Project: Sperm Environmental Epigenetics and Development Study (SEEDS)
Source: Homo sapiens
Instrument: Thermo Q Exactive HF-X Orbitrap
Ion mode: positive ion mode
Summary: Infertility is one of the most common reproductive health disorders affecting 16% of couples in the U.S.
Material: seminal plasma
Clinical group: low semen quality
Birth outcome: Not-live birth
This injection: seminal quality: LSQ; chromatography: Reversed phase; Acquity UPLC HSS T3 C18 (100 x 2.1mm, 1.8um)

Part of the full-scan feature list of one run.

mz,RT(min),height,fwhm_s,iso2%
617.7191,8.04,5.5e6,9,-
700.3955,8.04,3.6e6,6,-
129.0911,8.04,2.4e6,5,-
700.6465,8.04,2.4e6,11,-
245.1572,8.07,9.1e6,8,-
771.6468,8.07,6.5e6,9,-
771.8971,8.07,5.5e6,14,-
317.1676,8.07,2.5e6,6,-
618.1199,8.07,1.8e6,17,-
363.1776,8.10,6.6e6,6,-
514.2981,8.10,3.4e6,8,-
265.1545,8.10,2.6e6,6,-
796.2501,8.10,2.1e6,14,-
955.7011,8.10,1.8e6,16,-
173.0288,8.12,2.0e7,23,-
407.2040,8.12,1.5e7,6,-
196.0029,8.12,1.5e7,127,-
349.2007,8.12,3.8e6,8,-
331.1902,8.12,3.0e6,8,-
472.2807,8.12,2.0e6,13,-
207.0992,8.15,6.2e6,6,-
634.3317,8.15,5.6e6,6,-
634.5815,8.15,5.1e6,6,-
699.8917,8.15,2.4e6,13,-
167.1067,8.15,1.9e6,6,-
699.6412,8.15,1.6e6,13,-
163.0754,8.18,3.3e6,5,-
755.3820,8.18,3.1e6,8,-
943.4755,8.18,1.6e6,8,-
538.2778,8.20,2.9e7,5,-
163.9766,8.20,1.9e7,11,-
118.9791,8.20,1.2e7,127,-
481.3272,8.20,4.1e6,5,-
700.3946,8.20,4.0e6,6,-
665.0735,8.20,3.3e6,6,-
665.3248,8.20,3.3e6,8,-
700.6457,8.20,3.0e6,6,-
796.5851,8.20,2.8e6,14,-
796.4179,8.20,2.6e6,14,-
444.3272,8.20,2.3e6,6,-
955.5004,8.20,1.9e6,14,-
560.5174,8.20,1.6e6,23,-
166.9849,8.23,1.3e7,11,-
536.2622,8.23,1.1e7,5,-
422.2900,8.23,9.8e6,6,-
171.0335,8.23,2.3e6,230,-
461.3007,8.25,1.1e7,5,-
627.1168,8.25,4.3e6,6,-
301.6990,8.25,2.5e6,8,-
782.8924,8.28,2.4e7,6,-
626.5152,8.28,1.6e7,6,-
626.7158,8.28,1.5e7,6,-
782.6418,8.28,1.4e7,6,-
626.3146,8.28,9.7e6,6,-
626.9163,8.28,8.3e6,6,-
438.2484,8.28,3.6e6,6,-
497.2855,8.28,2.7e6,5,-
286.2010,8.33,2.6e7,6,-
319.1513,8.33,1.9e7,5,-
279.1589,8.33,1.7e7,5,-
104.1070,8.33,1.6e7,100,-
261.1483,8.33,8.0e6,5,-
311.7121,8.33,4.6e6,5,-
116.0707,8.33,4.4e6,14,-
498.2705,8.33,1.8e6,9,-
522.2539,8.36,3.2e7,4,-
374.1708,8.36,1.6e7,10,-
396.1528,8.36,1.3e7,10,-
420.2742,8.36,3.9e6,7,-
310.7043,8.38,1.3e7,6,-
325.2007,8.38,1.2e7,6,-
526.2373,8.38,9.3e6,4,-
307.1902,8.38,8.5e6,6,-
409.2195,8.38,7.4e6,6,-
333.2058,8.38,2.8e6,6,-
369.2270,8.38,2.0e6,6,-
516.2958,8.40,1.3e7,7,-
232.1619,8.40,4.2e6,4,-
181.0835,8.40,2.7e6,6,-
665.5765,8.40,1.9e6,26,-
538.2779,8.40,1.7e6,6,-
139.0729,8.43,2.3e7,17,-
163.9766,8.43,1.9e7,14,-
166.9849,8.43,1.4e7,17,-
246.1650,8.43,1.1e7,7,-
788.9020,8.43,6.0e6,9,-
789.1530,8.43,5.1e6,9,-
502.2659,8.43,4.3e6,6,-
631.3230,8.43,3.4e6,9,-
788.6514,8.43,2.6e6,14,-
631.7238,8.43,2.2e6,8,-
631.1222,8.43,2.0e6,9,-
132.9583,8.45,1.2e7,17,-
134.9965,8.45,7.4e6,10,-
103.0754,8.45,4.0e6,141,-
507.3178,8.45,3.6e6,5,-
631.5232,8.45,2.4e6,11,-
503.2501,8.45,2.3e6,6,-
173.0288,8.48,2.0e7,15,-
196.0029,8.48,1.6e7,17,-
514.2801,8.48,6.8e6,8,-
546.3064,8.48,3.8e6,13,-
463.3164,8.51,3.6e6,6,-
195.0992,8.51,2.8e6,6,-
319.1514,8.51,2.7e6,6,-
572.3293,8.53,1.9e6,6,-
457.7325,8.56,1.4e7,5,-
357.1882,8.56,8.5e6,6,-
281.1746,8.56,2.3e6,5,-
263.1641,8.56,2.1e6,11,-
391.2090,8.58,2.6e6,5,-
376.2481,8.61,2.7e7,5,-
509.3336,8.61,4.2e6,6,-
440.2642,8.64,2.7e6,5,-
504.2819,8.64,1.9e6,8,-
683.9629,8.64,1.7e6,9,-
163.9767,8.66,2.1e7,13,-
409.2196,8.66,2.0e7,5,-
196.0029,8.66,1.8e7,9,-
333.2058,8.66,7.6e6,6,-
369.2270,8.66,5.2e6,5,-
315.1954,8.66,4.9e6,6,-
396.2744,8.66,4.8e6,5,-
351.2164,8.66,4.6e6,5,-
501.2345,8.66,2.6e6,5,-
422.2900,8.66,2.3e6,8,-
541.2273,8.66,2.1e6,5,-
297.1848,8.66,2.1e6,8,-
684.1641,8.66,1.9e6,14,-
289.1833,8.69,9.6e6,5,-
473.2886,8.69,4.7e6,6,-
447.2490,8.69,2.0e6,6,-
173.0288,8.71,2.1e7,35,-
118.1226,8.71,1.9e7,32,-
166.9849,8.71,1.7e7,16,-
229.1410,8.71,4.4e6,9,-
514.2802,8.71,2.4e6,6,-
420.2379,8.74,2.1e7,6,-
196.0029,8.74,1.8e7,6,-
132.9583,8.74,1.4e7,17,-
502.2661,8.74,9.4e6,5,-
134.9965,8.74,7.8e6,32,-
624.3282,8.74,4.0e6,6,-
172.0326,8.74,2.2e6,202,-
185.1149,8.77,3.0e7,6,-
163.1329,8.77,3.2e6,5,-
488.2755,8.77,2.2e6,8,-
339.1776,8.77,2.2e6,6,-
487.2552,8.77,1.9e6,6,-
165.0886,8.77,1.8e6,6,-
422.2535,8.79,1.2e7,5,-
310.2011,8.79,4.3e6,5,-
422.2898,8.79,1.7e6,5,-
330.2272,8.82,1.4e7,5,-
265.1544,8.82,1.0e7,5,-
430.2587,8.82,1.9e6,6,-
161.0961,8.84,2.3e6,9,-
405.1882,8.84,2.3e6,8,-
205.0599,8.87,3.5e7,6,-
183.0781,8.87,2.6e7,6,-
98.9842,8.87,7.1e6,6,-
505.2657,8.87,3.4e6,6,-
163.9766,8.90,2.3e7,17,-
166.9848,8.90,1.7e7,18,-
378.2636,8.90,1.2e7,6,-
136.9897,8.90,5.0e6,202,-
140.0683,8.90,2.8e6,88,-
534.3175,8.90,2.4e6,9,-
273.1670,8.90,2.1e6,9,-
165.9879,8.90,1.7e6,186,-
196.0029,8.92,1.8e7,21,-
132.9583,8.92,1.4e7,41,-
127.0347,8.92,5.4e6,202,-
155.0295,8.92,3.6e6,189,-
376.2480,8.92,2.9e6,8,-
175.0257,8.92,1.6e6,231,-
266.1622,8.95,9.2e6,6,-
461.2644,8.95,3.9e6,6,-
350.2040,8.95,3.3e6,5,-
793.7894,8.97,2.7e7,6,-
793.5891,8.97,2.6e7,6,-
793.9897,8.97,2.0e7,6,-
794.1900,8.97,1.1e7,7,-
793.3888,8.97,1.1e7,6,-
345.1669,9.00,1.3e7,6,-
233.0783,9.00,9.6e6,6,-
305.1744,9.00,5.8e6,7,-
504.2816,9.00,3.7e6,9,-
223.1303,9.00,2.7e6,9,-
213.1096,9.00,2.2e6,4,-
282.1310,9.00,1.9e6,8,-
287.1639,9.00,1.7e6,6,-
149.0598,9.00,1.6e6,4,-
101.0961,9.00,1.5e6,91,-
409.1894,9.03,1.9e7,4,-
246.1649,9.03,1.6e7,7,-
281.1897,9.03,1.1e7,4,-
273.1845,9.03,1.0e7,4,-
456.2412,9.03,8.8e6,9,-
420.2377,9.03,7.6e6,6,-
259.1691,9.03,2.5e6,4,-
131.0856,9.03,2.5e6,7,-
95.0855,9.03,2.2e6,7,-
129.0699,9.03,1.9e6,7,-
257.1357,9.03,1.6e6,9,-
474.2824,9.05,3.5e7,4,-
349.2006,9.05,1.8e7,6,-
331.1900,9.05,1.4e7,6,-
405.1582,9.05,2.7e6,6,-
139.0729,9.07,3.1e7,7,-
421.2194,9.07,3.1e6,4,-
163.9766,9.10,2.1e7,10,-
211.0939,9.10,1.8e7,9,-
729.8687,9.10,1.0e7,5,-
217.1433,9.10,4.7e6,5,-
203.1277,9.10,2.1e6,5,-
83.0855,9.10,1.9e6,75,-
125.0962,9.10,1.7e6,6,-
741.3587,9.12,3.5e7,8,-
741.1080,9.12,2.2e7,9,-
593.2883,9.12,1.3e7,9,-
593.4887,9.12,1.2e7,5,-
472.2669,9.12,9.1e6,8,-
593.0877,9.12,9.1e6,5,-
134.9965,9.12,6.9e6,6,-
593.6893,9.12,6.2e6,5,-
390.2271,9.12,5.8e6,6,-
516.2957,9.12,4.7e6,12,-
409.2195,9.15,6.8e6,5,-
503.2501,9.15,3.3e6,5,-
724.8834,9.15,2.1e6,7,-
118.9792,9.17,1.5e7,13,-
305.1745,9.20,3.0e7,6,-
504.2816,9.20,1.6e7,4,-
458.2569,9.20,1.4e7,6,-
134.9965,9.20,7.4e6,14,-
287.1639,9.20,7.4e6,6,-
269.1534,9.20,3.2e6,6,-
462.2484,9.22,3.6e6,6,-
310.2009,9.25,3.3e7,4,-
411.2051,9.25,2.0e7,7,-
283.2053,9.25,1.8e7,7,-
474.2518,9.25,1.0e7,4,-
261.1846,9.25,7.5e6,6,-
91.0542,9.25,4.6e6,11,-
145.1012,9.25,3.9e6,6,-
131.0856,9.25,3.4e6,6,-
105.0699,9.25,3.2e6,6,-
514.2799,9.25,3.0e6,4,-
185.1324,9.25,3.0e6,6,-
259.1691,9.25,2.4e6,7,-
159.1168,9.25,2.3e6,4,-
219.1378,9.25,2.2e6,6,-
463.2801,9.25,2.2e6,7,-
107.0855,9.25,1.9e6,7,-
339.1774,9.25,1.6e6,7,-
405.1881,9.27,1.8e6,6,-
195.0992,9.29,3.3e7,7,-
187.1329,9.29,1.9e7,7,8
109.1012,9.29,1.8e7,7,-
243.0902,9.29,5.1e6,7,-
155.1067,9.29,4.5e6,7,-
259.0625,9.29,3.6e6,7,-
217.0471,9.29,3.4e6,6,-
173.1172,9.29,2.6e6,7,-
163.0390,9.29,2.3e6,6,-
213.1096,9.29,2.2e6,7,-
258.0547,9.29,1.8e6,7,-
237.1095,9.29,1.7e6,6,-
127.1118,9.29,1.7e6,8,-
290.0808,9.29,1.7e6,7,-
429.2671,9.32,3.0e6,4,-
435.3216,9.32,2.2e6,4,-
420.7537,9.32,2.0e6,7,-
347.1826,9.34,2.6e7,6,-
785.1685,9.34,2.0e7,4,-
407.1739,9.34,1.7e7,4,-
289.1795,9.34,1.2e7,6,-
784.9180,9.34,1.2e7,4,-
271.1690,9.34,8.7e6,6,-
423.1463,9.34,7.3e6,4,-
279.1741,9.34,6.6e6,4,-
261.1847,9.34,4.8e6,6,-
243.1742,9.34,4.6e6,6,-
413.1908,9.34,4.6e6,7,-
273.1846,9.34,4.3e6,8,-
269.1898,9.34,4.3e6,4,-
287.2003,9.34,4.0e6,4,-
255.1741,9.34,3.7e6,10,-
95.0855,9.34,3.7e6,6,-
225.1637,9.34,3.6e6,8,-
404.1278,9.34,3.3e6,4,-
425.1464,9.34,3.0e6,4,-
402.7432,9.34,2.0e6,7,-
129.0699,9.34,1.9e6,6,-
231.1379,9.34,1.8e6,11,-
163.0753,9.34,1.8e6,6,-
422.2535,9.34,1.8e6,18,-
213.1273,9.34,1.8e6,8,-
187.1117,9.34,1.7e6,11,-
169.1012,9.34,1.7e6,7,-
117.0699,9.34,1.6e6,7,-
307.1901,9.36,2.6e7,5,-
458.2568,9.36,2.3e7,4,-
482.3112,9.36,6.3e6,5,-
464.3005,9.36,5.7e6,5,-
434.2536,9.36,3.3e6,5,-
825.6831,9.36,1.7e6,7,-
430.2749,9.39,3.2e6,7,-
825.9340,9.39,1.9e6,5,-
490.2912,9.41,6.3e6,4,-
450.2849,9.41,4.3e6,6,-
415.2638,9.41,2.3e6,7,-
406.2586,9.41,2.2e6,6,-
496.2694,9.43,3.5e7,6,5
518.2515,9.43,3.8e6,4,-
409.2193,9.46,2.7e6,11,-
241.1408,9.46,1.6e6,7,-
371.1826,9.48,1.8e7,6,-
807.7909,9.48,1.5e7,6,-
807.5903,9.48,1.4e7,6,-
807.9912,9.48,1.1e7,7,-
808.1919,9.48,7.1e6,6,-
313.1796,9.48,4.3e6,16,-
430.2587,9.48,3.4e6,6,-
808.3919,9.48,2.8e6,6,-
411.2350,9.48,1.8e6,7,-
295.1691,9.48,1.7e6,11,-
349.2007,9.51,8.9e6,20,-
331.1901,9.51,5.3e6,27,-
450.2234,9.51,2.9e6,7,-
407.1739,9.53,3.2e7,6,-
261.1847,9.53,3.2e7,3,-
287.2003,9.53,2.9e7,3,-
231.1379,9.53,2.9e7,3,-
289.1796,9.53,2.8e7,3,-
273.1846,9.53,2.6e7,5,-
271.1690,9.53,2.6e7,3,-
269.1897,9.53,2.4e7,3,-
213.1273,9.53,2.1e7,3,-
263.2004,9.53,1.9e7,9,-
91.0542,9.53,1.9e7,6,-
255.1741,9.53,1.8e7,3,-
131.0856,9.53,1.7e7,3,-
129.0699,9.53,1.4e7,3,-
423.1462,9.53,1.4e7,6,-
201.1273,9.53,1.4e7,5,-
145.1012,9.53,1.3e7,5,-
225.1637,9.53,1.2e7,3,-
105.0699,9.53,1.2e7,5,-
95.0855,9.53,1.1e7,6,-
347.2215,9.53,1.1e7,3,-
203.1066,9.53,1.0e7,3,-
143.0856,9.53,1.0e7,5,-
97.8004,9.53,1.0e7,6,-
173.0961,9.53,1.0e7,3,-
187.1117,9.53,1.0e7,6,-
149.0962,9.53,1.0e7,3,-
117.0699,9.53,9.6e6,5,-
233.1171,9.53,9.5e6,8,-
169.1012,9.53,9.4e6,6,-
215.1066,9.53,9.3e6,6,-
159.1169,9.53,9.2e6,6,-
161.0961,9.53,9.1e6,3,-
87.8024,9.53,9.0e6,3,-
217.1222,9.53,8.8e6,5,-
253.1585,9.53,8.8e6,3,-
128.0621,9.53,8.3e6,5,-
227.1793,9.53,8.3e6,3,-
404.1279,9.53,8.3e6,6,-
185.0961,9.53,8.2e6,8,-
147.0805,9.53,8.2e6,3,-
407.1826,9.53,8.0e6,6,-
119.0856,9.53,7.9e6,5,-
245.1899,9.53,7.7e6,9,-
185.1325,9.53,7.7e6,9,-
307.1901,9.53,7.3e6,5,-
199.1117,9.53,7.3e6,8,-
171.0804,9.53,7.2e6,3,-
155.0855,9.53,7.1e6,3,-
219.1379,9.53,7.1e6,5,-
237.1637,9.53,7.1e6,3,-
83.2999,9.53,7.0e6,3,-
157.1012,9.53,6.9e6,5,-
159.0805,9.53,6.7e6,3,-
97.8015,9.53,6.7e6,6,-
141.0699,9.53,6.0e6,6,-
175.1117,9.53,5.9e6,9,-
405.1362,9.53,5.8e6,6,-
107.0492,9.53,5.6e6,6,-
183.1168,9.53,5.6e6,5,-
115.0543,9.53,5.6e6,9,-
94.0414,9.53,5.6e6,6,-
205.1222,9.53,5.5e6,9,-
121.1012,9.53,5.4e6,9,-
133.1012,9.53,5.3e6,8,-
229.1222,9.53,5.2e6,3,-
81.0699,9.53,5.1e6,6,-
181.1011,9.53,4.9e6,3,-
239.1428,9.53,4.9e6,3,-
